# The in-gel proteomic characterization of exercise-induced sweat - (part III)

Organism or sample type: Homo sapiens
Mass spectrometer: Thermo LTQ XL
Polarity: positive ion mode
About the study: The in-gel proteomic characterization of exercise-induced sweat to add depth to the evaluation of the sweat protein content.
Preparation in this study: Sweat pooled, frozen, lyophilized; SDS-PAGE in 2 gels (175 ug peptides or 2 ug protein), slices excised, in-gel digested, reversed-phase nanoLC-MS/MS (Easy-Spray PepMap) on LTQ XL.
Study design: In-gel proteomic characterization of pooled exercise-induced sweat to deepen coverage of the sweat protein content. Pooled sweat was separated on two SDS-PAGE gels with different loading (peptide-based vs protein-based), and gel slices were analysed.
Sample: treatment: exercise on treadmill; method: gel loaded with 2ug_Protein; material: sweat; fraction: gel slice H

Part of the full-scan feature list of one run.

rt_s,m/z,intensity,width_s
768,990.816,4.8e3,156
768,843.825,4.8e3,75
768,522.862,4.8e3,216
768,1062.745,4.8e3,89
768,510.819,3.8e3,68
768,445.944,3.7e3,120
768,502.884,3.1e3,75
776,544.892,3.2e4,179
776,482.853,2.9e4,223
776,838.835,2.4e4,149
776,1104.768,2.2e4,112
776,984.768,1.5e4,149
776,974.791,1.3e4,52
776,731.854,1.2e4,142
776,859.771,1.1e4,187
776,678.839,1.1e4,142
776,1121.797,9.9e3,59
776,825.827,9.1e3,119
776,846.793,9.1e3,112
776,960.779,8.1e3,82
776,1068.795,8.1e3,127
776,1250.697,8.1e3,74
776,705.800,8.1e3,135
776,599.840,8.1e3,194
776,567.890,8.0e3,187
776,524.899,8.0e3,134
776,515.889,7.7e3,171
776,701.884,7.6e3,179
776,836.840,7.5e3,105
776,1026.751,7.2e3,104
776,577.845,6.6e3,251
776,410.912,6.5e3,194
776,710.816,6.3e3,135
776,917.796,5.5e3,97
776,1110.783,5.4e3,67
776,675.852,5.0e3,90
776,811.880,4.8e3,112
776,948.796,4.7e3,127
776,696.928,4.4e3,236
776,592.815,4.2e3,134
